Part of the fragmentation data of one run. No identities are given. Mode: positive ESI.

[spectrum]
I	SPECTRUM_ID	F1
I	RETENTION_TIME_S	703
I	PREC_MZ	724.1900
# Mass  Intensity
380.247  17
389.256  19
409.269  33
438.288  30
438.790  26
447.293  25
467.308  14
467.806  15
496.331  22
563.378  23
679.464  24
706.152  51
706.483  44
706.820  32
707.155  13
720.831  61
721.163  100
721.497  82
721.830  34
721.979  23
722.234  29
722.493  22

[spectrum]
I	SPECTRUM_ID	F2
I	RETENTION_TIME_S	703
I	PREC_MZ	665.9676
# Mass  Intensity
158.967  31
226.958  40
467.306  24
504.319  33
576.391  23
621.426  22
642.434  23
662.932  31
663.433  97
663.703  46
663.937  24
664.202  23
664.438  47
665.964  100

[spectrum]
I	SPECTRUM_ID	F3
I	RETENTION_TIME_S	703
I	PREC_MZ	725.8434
# Mass  Intensity
117.094  1
175.137  1
233.179  1
351.227  1
380.253  1
389.253  1
409.273  1
438.288  2
447.290  1
467.313  1
496.331  1
496.828  1
505.335  1
525.352  1
525.855  1
563.375  1
621.426  1
679.459  1
706.152  2
706.486  3
706.819  2
725.833  100

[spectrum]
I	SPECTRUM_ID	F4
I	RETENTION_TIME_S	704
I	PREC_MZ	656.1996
# Mass  Intensity
157.128  2
216.924  3
382.246  2
410.756  2
438.279  2
453.297  2
652.691  5
652.932  2
653.187  4
653.437  2
653.862  2
654.111  2
656.190  100

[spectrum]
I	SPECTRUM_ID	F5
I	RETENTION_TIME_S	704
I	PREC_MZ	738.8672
# Mass  Intensity
375.236  16
389.256  14
402.268  15
409.271  19
431.283  17
433.282  12
447.295  13
460.306  20
460.804  14
467.311  15
489.318  22
547.364  14
549.364  14
607.397  13
665.450  17
718.234  14
723.482  14
735.495  15
736.491  71
736.743  100
736.991  96
737.248  83

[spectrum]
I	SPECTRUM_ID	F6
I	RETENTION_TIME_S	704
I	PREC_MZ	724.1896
# Mass  Intensity
380.249  52
389.254  61
409.268  58
438.289  76
447.288  40
467.310  64
467.815  49
496.331  52
496.833  45
505.335  62
525.354  46
554.370  42
563.379  43
621.417  50
679.461  59
706.153  74
706.485  41
720.825  93
721.159  100
721.487  67
721.830  48
722.478  39

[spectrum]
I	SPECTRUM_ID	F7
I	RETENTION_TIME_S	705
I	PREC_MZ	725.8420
# Mass  Intensity
117.096  1
186.129  1
351.229  1
380.249  1
380.751  1
389.251  1
409.269  1
438.290  1
447.299  1
467.308  1
467.814  1
496.330  1
525.349  1
525.862  1
554.373  1
583.396  1
621.417  1
679.456  1
706.140  1
706.484  1
706.821  1
725.834  100

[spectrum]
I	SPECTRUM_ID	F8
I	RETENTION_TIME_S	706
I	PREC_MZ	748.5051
# Mass  Intensity
725.496  95
725.835  100
726.167  76
726.502  35
726.838  15
727.170  8
745.502  6
745.828  5
746.174  4

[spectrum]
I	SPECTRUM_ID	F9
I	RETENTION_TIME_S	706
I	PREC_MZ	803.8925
# Mass  Intensity
99.085  3
133.091  2
226.950  2
409.268  3
725.496  2
725.833  5
726.168  5
726.508  3
740.512  3
755.179  2
803.882  100

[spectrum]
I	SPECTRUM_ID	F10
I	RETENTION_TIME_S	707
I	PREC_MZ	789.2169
# Mass  Intensity
157.127  1
158.969  1
165.107  1
496.332  1
504.335  1
525.356  1
591.391  1
725.504  4
725.833  3
726.169  2
726.517  1
740.176  3
740.514  5
740.849  3
741.182  1
787.018  1
787.279  1
787.541  1
789.207  100

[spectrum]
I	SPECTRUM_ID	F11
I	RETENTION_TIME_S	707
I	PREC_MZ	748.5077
# Mass  Intensity
725.497  82
725.833  100
726.169  58
726.504  34
726.839  14
727.170  6
728.744  4

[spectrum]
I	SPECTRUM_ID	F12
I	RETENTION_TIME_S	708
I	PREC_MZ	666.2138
# Mass  Intensity
90.982  13
226.952  34
255.159  11
409.271  17
460.307  18
467.314  21
475.307  12
482.311  11
525.353  11
533.348  14
569.384  11
663.372  12
663.434  37
663.697  12
663.941  13
664.187  12
664.407  13
664.451  28
666.210  100

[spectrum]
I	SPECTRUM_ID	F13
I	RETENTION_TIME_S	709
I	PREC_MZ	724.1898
# Mass  Intensity
331.213  24
351.224  39
380.246  43
380.754  24
389.254  34
409.270  88
438.290  66
438.790  41
447.292  58
467.310  100
467.812  34
496.330  60
496.841  35
505.340  34
525.352  47
525.858  37
554.374  33
563.377  28
621.413  43
679.460  49
703.720  28
703.968  36

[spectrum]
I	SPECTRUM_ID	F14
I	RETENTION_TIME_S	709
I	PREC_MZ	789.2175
# Mass  Intensity
175.138  42
417.264  39
431.276  37
446.786  32
525.346  34
547.371  32
679.462  34
725.495  70
725.814  73
726.163  76
726.505  66
740.167  90
740.504  100
740.841  70
787.048  46
787.284  48
787.523  39

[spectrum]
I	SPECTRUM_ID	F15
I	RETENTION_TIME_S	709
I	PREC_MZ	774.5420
# Mass  Intensity
87.051  1
226.951  1
395.257  1
438.290  1
453.290  2
482.306  2
496.328  1
525.356  1
569.376  1
725.496  6
725.837  11
726.172  7
726.504  2
726.835  3
728.991  1
754.845  2
755.176  3
770.857  1
772.197  1
773.011  2
774.531  100

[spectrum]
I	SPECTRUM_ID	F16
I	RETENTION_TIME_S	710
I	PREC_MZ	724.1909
# Mass  Intensity
117.094  39
175.136  40
351.225  39
380.248  89
389.250  82
409.270  100
409.769  38
438.289  87
438.791  66
447.293  71
467.309  90
467.807  49
496.330  99
496.833  64
505.338  47
525.350  77
554.874  37
563.371  63
621.416  57
679.460  59
680.467  39
721.494  51

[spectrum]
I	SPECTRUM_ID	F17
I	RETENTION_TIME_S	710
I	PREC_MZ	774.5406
# Mass  Intensity
117.096  1
409.271  2
453.294  1
482.329  1
525.352  1
540.862  1
725.497  9
725.835  14
726.172  7
726.507  2
726.837  1
754.858  2
755.194  2
772.781  1
774.531  100

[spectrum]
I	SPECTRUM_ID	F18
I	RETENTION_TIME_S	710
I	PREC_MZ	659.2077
# Mass  Intensity
655.939  50
656.189  100
656.440  81
656.691  45
656.943  26
657.196  9
657.447  4

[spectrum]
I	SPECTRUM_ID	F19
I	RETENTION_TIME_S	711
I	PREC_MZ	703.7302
# Mass  Intensity
226.952  3
453.295  3
467.313  4
505.332  3
577.379  3
689.462  7
699.967  3
700.214  7
700.474  10
700.709  3
700.959  4
701.463  5
701.809  5
703.721  100

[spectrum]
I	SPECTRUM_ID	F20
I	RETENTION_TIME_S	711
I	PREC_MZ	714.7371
# Mass  Intensity
117.094  12
175.136  15
186.126  8
233.180  7
351.226  13
380.251  18
389.258  9
409.266  20
438.289  18
438.790  11
447.296  12
467.311  18
496.325  23
496.830  13
497.337  8
525.354  16
525.855  8
554.372  14
554.875  11
583.391  9
641.438  7
714.729  100

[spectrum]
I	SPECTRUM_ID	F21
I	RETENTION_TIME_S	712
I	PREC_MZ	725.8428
# Mass  Intensity
117.095  1
186.129  1
380.247  1
380.750  1
389.250  1
409.269  1
438.289  1
438.793  1
447.294  1
467.310  1
467.809  1
496.332  1
496.832  1
505.335  1
525.353  1
554.371  1
563.374  1
621.418  1
679.459  1
725.832  100

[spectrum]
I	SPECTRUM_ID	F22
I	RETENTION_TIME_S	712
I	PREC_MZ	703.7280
# Mass  Intensity
64.983  4
226.950  8
431.281  4
475.305  5
621.409  4
666.947  4
667.189  4
700.216  6
700.396  4
700.456  10
700.717  7
702.155  5
703.718  100

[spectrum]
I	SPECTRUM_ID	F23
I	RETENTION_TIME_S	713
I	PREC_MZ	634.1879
# Mass  Intensity
90.982  30
158.969  40
226.956  100
630.669  30

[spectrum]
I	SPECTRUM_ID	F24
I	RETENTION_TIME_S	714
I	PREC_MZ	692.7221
# Mass  Intensity
226.964  3
678.206  7
678.453  2
678.951  3
681.454  3
689.212  11
689.460  7
689.714  6
689.951  3
692.713  100

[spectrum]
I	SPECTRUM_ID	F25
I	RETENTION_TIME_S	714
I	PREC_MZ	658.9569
# Mass  Intensity
645.184  5
655.938  73
656.189  100
656.443  83
656.692  45
656.943  22
657.194  10
658.949  21

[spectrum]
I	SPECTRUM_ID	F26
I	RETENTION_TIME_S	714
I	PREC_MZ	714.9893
# Mass  Intensity
117.094  32
233.178  28
351.226  29
371.246  35
380.249  74
389.253  44
400.259  29
409.270  67
409.768  36
438.290  100
447.290  44
467.307  95
467.812  49
496.330  71
505.342  30
525.355  72
525.855  77
554.363  27
583.386  42
612.419  31
679.450  30
713.488  60

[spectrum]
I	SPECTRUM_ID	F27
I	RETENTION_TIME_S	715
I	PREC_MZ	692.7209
# Mass  Intensity
226.954  6
432.268  3
468.307  2
525.351  3
627.936  3
656.448  3
677.475  3
677.950  3
688.962  5
689.214  9
689.461  7
689.706  5
690.433  2
692.714  100

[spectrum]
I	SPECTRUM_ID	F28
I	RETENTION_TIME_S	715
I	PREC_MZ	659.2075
# Mass  Intensity
645.183  5
655.936  62
656.190  100
656.438  88
656.691  47
656.943  22
657.191  9
659.198  37

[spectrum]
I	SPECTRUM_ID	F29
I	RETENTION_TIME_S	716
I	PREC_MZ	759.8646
# Mass  Intensity
115.080  2
132.107  2
208.140  1
226.953  2
313.203  2
380.759  1
402.268  1
438.800  2
467.307  2
518.843  1
547.359  1
554.364  2
622.430  1
714.737  2
740.161  2
740.505  7
740.844  3
741.170  2
758.012  2
759.857  100

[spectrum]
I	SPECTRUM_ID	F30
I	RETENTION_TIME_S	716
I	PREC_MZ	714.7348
# Mass  Intensity
117.095  10
175.135  8
233.178  7
313.203  6
380.246  9
389.252  9
409.266  17
409.771  11
438.292  23
447.285  8
467.311  27
467.816  8
496.334  15
496.834  10
505.335  7
525.355  10
525.858  8
554.375  10
554.869  10
583.397  11
703.709  7
714.728  100

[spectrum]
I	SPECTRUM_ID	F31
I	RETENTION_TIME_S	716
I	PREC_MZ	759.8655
# Mass  Intensity
132.106  1
158.969  2
216.924  1
226.950  2
352.905  1
373.246  1
380.247  2
409.269  1
460.294  1
467.318  2
489.321  1
496.326  2
518.346  2
621.414  1
717.745  1
738.506  1
739.982  1
740.179  4
740.511  4
740.847  3
757.074  1
759.855  100

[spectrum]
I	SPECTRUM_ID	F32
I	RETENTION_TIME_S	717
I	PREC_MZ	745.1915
# Mass  Intensity
351.228  4
703.965  4
725.498  82
725.741  4
725.830  100
726.168  61
726.500  29
726.834  8
727.162  5
741.180  4
741.514  11
741.842  7
743.259  9
745.180  89

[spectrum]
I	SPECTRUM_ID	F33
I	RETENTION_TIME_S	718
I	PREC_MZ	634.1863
# Mass  Intensity
90.981  39
158.967  35
170.034  42
226.953  100
467.326  22
563.380  23
630.901  20
632.409  34

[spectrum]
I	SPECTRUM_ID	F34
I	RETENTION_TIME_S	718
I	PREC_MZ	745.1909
# Mass  Intensity
409.270  2
467.306  4
496.336  3
725.498  46
725.740  3
725.833  56
726.167  30
726.499  13
726.748  2
726.837  8
741.518  4
743.013  4
743.253  8
743.505  3
745.182  100

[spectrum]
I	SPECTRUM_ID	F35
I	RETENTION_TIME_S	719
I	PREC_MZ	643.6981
# Mass  Intensity
176.069  59
409.267  84
496.830  52
525.349  65
599.395  44
641.181  52
641.433  100
641.938  57

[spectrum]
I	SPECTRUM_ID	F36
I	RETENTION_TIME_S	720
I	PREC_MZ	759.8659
# Mass  Intensity
219.169  1
226.955  1
351.225  1
373.246  1
402.260  1
409.272  1
431.285  1
431.786  1
438.293  1
447.292  1
467.313  1
518.352  1
525.353  1
576.895  1
634.432  1
737.504  1
739.987  1
740.161  1
740.505  2
759.855  100

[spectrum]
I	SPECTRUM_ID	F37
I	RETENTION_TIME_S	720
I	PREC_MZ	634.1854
# Mass  Intensity
226.954  5
467.311  1
548.866  1
555.365  1
632.446  1
634.177  100

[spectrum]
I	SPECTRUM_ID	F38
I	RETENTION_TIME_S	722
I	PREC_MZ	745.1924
# Mass  Intensity
389.257  14
409.271  21
438.290  20
438.791  15
467.309  13
467.807  13
496.330  20
505.337  11
525.353  11
554.377  10
621.414  19
679.465  13
725.495  100
725.724  10
725.836  95
726.164  49
726.499  29
726.837  12
737.498  15
743.006  15
743.253  18
743.504  27

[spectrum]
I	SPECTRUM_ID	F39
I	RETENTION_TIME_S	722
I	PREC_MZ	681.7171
# Mass  Intensity
216.929  43
226.956  42
424.275  49
526.348  36
625.368  37
636.941  35
645.182  44
653.395  38
670.432  57
670.958  53
677.951  36
678.454  63
678.707  57
679.459  100

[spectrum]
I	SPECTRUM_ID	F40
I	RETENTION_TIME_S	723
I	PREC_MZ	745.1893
# Mass  Intensity
117.094  1
175.138  1
380.247  1
389.248  1
409.267  2
438.292  2
447.292  1
467.314  1
496.331  1
621.414  1
679.455  1
725.496  5
725.828  4
725.978  1
726.166  2
726.503  1
729.238  1
737.498  1
742.998  2
743.258  2
743.508  1
745.180  100

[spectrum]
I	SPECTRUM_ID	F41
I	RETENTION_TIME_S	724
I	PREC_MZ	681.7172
# Mass  Intensity
117.095  2
157.105  1
226.955  2
417.265  1
493.305  1
523.350  1
533.350  1
541.359  1
562.361  1
577.382  1
583.379  1
627.411  1
645.437  2
665.966  1
667.446  1
678.199  1
678.459  1
678.703  1
678.809  1
679.459  4
681.707  100

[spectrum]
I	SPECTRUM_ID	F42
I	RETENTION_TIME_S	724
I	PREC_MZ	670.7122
# Mass  Intensity
151.091  44
158.971  41
226.954  71
439.286  42
467.312  51
526.335  37
634.440  47
656.430  44
667.203  100
667.455  62
667.702  37
667.955  45

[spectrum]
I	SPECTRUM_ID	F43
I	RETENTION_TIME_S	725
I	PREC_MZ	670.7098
# Mass  Intensity
162.998  2
216.926  2
226.957  3
497.312  1
519.834  1
527.335  2
533.334  1
666.946  2
667.203  4
667.456  4
667.695  4
667.786  2
667.960  2
668.429  1
668.947  1
670.701  100

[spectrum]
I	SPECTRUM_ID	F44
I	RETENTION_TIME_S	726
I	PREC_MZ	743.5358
# Mass  Intensity
175.134  13
409.269  23
438.292  33
438.792  12
447.295  16
467.309  16
496.334  30
505.338  12
525.353  16
525.856  17
725.500  22
725.834  24
737.493  12
739.991  46
740.172  21
740.244  85
740.497  100
740.750  50
740.840  12
741.007  23
741.243  13
741.507  12

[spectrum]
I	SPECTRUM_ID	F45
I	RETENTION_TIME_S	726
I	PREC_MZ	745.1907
# Mass  Intensity
380.254  1
389.253  1
409.270  1
409.774  1
438.293  2
447.299  1
467.314  1
496.333  1
505.342  1
525.355  1
525.855  1
621.423  1
679.469  1
725.498  1
725.841  1
728.996  1
729.242  1
737.508  1
742.996  1
743.255  2
743.504  2
745.182  100

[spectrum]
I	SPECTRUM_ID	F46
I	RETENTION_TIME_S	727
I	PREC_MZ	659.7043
# Mass  Intensity
216.925  3
226.952  2
467.312  2
612.420  1
645.439  2
645.690  2
656.201  9
656.438  5
656.692  7
656.936  2
657.186  2
657.373  2
657.450  3
659.697  100

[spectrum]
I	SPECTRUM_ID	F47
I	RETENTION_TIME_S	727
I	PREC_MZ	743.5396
# Mass  Intensity
371.245  15
389.256  15
409.271  18
438.292  30
447.298  16
467.309  23
496.329  17
525.359  21
554.375  15
621.422  14
725.502  18
725.840  15
728.988  15
729.495  20
737.500  19
739.996  50
740.247  77
740.498  100
740.747  51
740.842  14
741.004  32
741.243  13

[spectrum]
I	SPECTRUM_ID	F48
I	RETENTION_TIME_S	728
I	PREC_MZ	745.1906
# Mass  Intensity
380.252  1
389.254  1
409.271  1
438.293  1
438.788  1
447.300  1
467.313  1
467.818  1
496.334  2
496.836  1
505.338  1
525.358  1
525.854  1
725.502  1
725.839  1
729.247  1
729.498  1
737.512  1
743.009  1
743.259  1
743.512  1
745.185  100

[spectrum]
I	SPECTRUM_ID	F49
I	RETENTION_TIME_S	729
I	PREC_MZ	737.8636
# Mass  Intensity
117.097  53
186.127  33
226.955  34
351.231  45
380.252  52
389.256  43
409.272  86
409.774  40
438.293  100
438.793  40
447.299  49
467.313  62
467.816  39
496.335  77
496.834  68
525.357  71
554.373  47
583.397  43
641.439  28
717.733  31
718.241  33
718.492  38

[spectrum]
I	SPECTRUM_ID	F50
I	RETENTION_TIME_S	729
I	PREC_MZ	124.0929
# Mass  Intensity
79.061  7
81.076  3
83.066  27
84.069  4
105.050  8
106.069  12
107.073  16
108.075  3
110.086  5
120.087  7
121.093  20
122.101  61
124.091  100

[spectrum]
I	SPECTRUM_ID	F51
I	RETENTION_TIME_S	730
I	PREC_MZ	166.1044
# Mass  Intensity
83.066  15
106.071  7
107.065  16
109.082  6
120.085  6
122.085  6
123.093  10
124.092  100
125.089  7
125.112  6
137.100  6
148.092  14
164.123  11

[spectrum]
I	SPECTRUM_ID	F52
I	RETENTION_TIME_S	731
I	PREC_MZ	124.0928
# Mass  Intensity
79.058  4
83.066  38
105.049  5
106.070  16
107.076  13
108.076  5
120.085  7
121.094  23
122.100  61
124.091  100

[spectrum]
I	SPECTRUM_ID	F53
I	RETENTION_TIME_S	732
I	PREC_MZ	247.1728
# Mass  Intensity
83.065  4
107.065  11
124.091  100
148.091  25
165.119  8
189.119  6

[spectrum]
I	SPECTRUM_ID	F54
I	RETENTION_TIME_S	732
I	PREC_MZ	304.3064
# Mass  Intensity
91.060  72
212.242  100
213.243  10
304.304  74

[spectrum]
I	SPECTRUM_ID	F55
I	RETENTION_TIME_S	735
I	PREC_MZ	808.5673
# Mass  Intensity
226.956  8
359.227  6
447.304  5
699.524  4
760.191  5
808.558  100

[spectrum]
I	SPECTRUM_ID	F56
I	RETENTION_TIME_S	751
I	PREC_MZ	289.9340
# Mass  Intensity
84.966  8
174.904  9
179.890  9
180.895  19
190.879  44
191.881  5
192.917  8
197.894  9
198.904  5
200.874  12
208.889  62
215.030  5
215.904  9
218.882  9
226.900  100
236.882  5
254.892  5

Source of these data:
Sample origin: Mus musculus
Instrument: impact
This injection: time: day 3 post-infection; extract: 50% methanol; treatment: uninfected control; infection phase: post; method: LC-MS C18 positive ESI, maXis Impact; latitude and longitude as deposited: 32.84 N, 117.26 W; health: healthy; material: feces
